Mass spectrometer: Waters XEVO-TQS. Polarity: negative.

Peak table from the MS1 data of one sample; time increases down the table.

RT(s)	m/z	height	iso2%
129	576.852	1.0e6	-
132	168.691	1.6e6	-
134	169.203	1.5e6	-
134	172.660	1.5e6	-
134	136.552	1.2e6	-
134	266.513	1.2e6	-
137	136.104	1.3e6	-
137	136.168	1.3e6	-
137	119.073	1.2e6	-
137	201.022	1.0e6	-
140	137.960	1.4e6	-
140	269.266	1.2e6	-
140	170.612	1.1e6	-
140	119.137	1.1e6	-
140	233.031	9.0e5	-
142	576.276	1.4e6	-
142	232.839	1.1e6	-
142	152.301	9.6e5	-
145	266.961	1.5e6	-
145	180.919	1.3e6	-
148	232.967	1.5e6	-
148	157.167	1.4e6	-
148	118.817	1.1e6	-
150	340.581	9.7e5	-
150	451.710	8.4e5	-
150	114.400	7.2e5	-
155	137.256	1.4e6	-
155	283.926	1.1e6	-
158	187.001	1.4e6	-
158	134.823	1.0e6	-
161	265.169	1.1e6	-
161	158.575	9.6e5	-
163	499.079	1.5e6	-
163	180.471	1.3e6	-
166	114.528	1.6e6	-
166	264.785	1.1e6	-
169	124.067	1.4e6	-
169	265.105	1.2e6	-
169	276.692	9.3e5	-
171	266.961	1.4e6	-
171	141.417	1.2e6	-
171	138.088	1.1e6	-
171	232.839	1.0e6	-
171	169.203	9.7e5	-
174	119.137	1.5e6	-
174	94.872	1.4e6	-
174	268.818	1.3e6	-
174	200.829	1.3e6	-
174	284.246	1.3e6	-
174	201.278	1.1e6	-
177	156.655	1.1e6	-
179	264.913	1.6e6	-
179	92.567	1.6e6	-
179	266.833	1.5e6	-
179	136.168	1.5e6	-
179	121.250	1.4e6	-
179	284.182	1.2e6	-
182	120.674	1.2e6	-
182	282.582	8.4e5	-
182	341.093	7.6e5	-
184	174.645	1.1e6	-
187	266.705	1.3e6	-
187	267.154	1.3e6	-
187	266.897	1.1e6	-
187	127.973	1.0e6	-
190	116.640	1.4e6	-
190	283.862	1.1e6	-
192	128.037	1.5e6	-
192	173.172	1.5e6	-
192	341.285	1.4e6	-
195	165.362	1.5e6	-
195	187.001	9.7e5	-
198	171.188	1.3e6	-
198	125.988	1.2e6	-
198	233.224	1.1e6	-
198	171.444	1.1e6	-
198	114.464	1.0e6	-
198	256.590	9.7e5	-
198	479.235	9.4e5	-
200	123.747	1.5e6	-
200	266.513	1.4e6	-
200	169.011	1.3e6	-
200	169.075	1.3e6	-
200	140.393	1.2e6	-
200	168.691	1.2e6	-
200	340.965	1.2e6	-
200	268.946	1.1e6	-
200	118.817	1.1e6	-
200	284.374	9.5e5	-
203	156.655	1.4e6	-
203	151.853	1.4e6	-
203	201.022	1.3e6	-
203	283.734	1.1e6	-
203	94.808	1.1e6	-
203	117.217	1.0e6	-
203	171.316	7.3e5	-
206	325.217	1.3e6	-
206	120.546	1.2e6	-
206	151.533	1.1e6	-
206	232.647	8.1e5	-
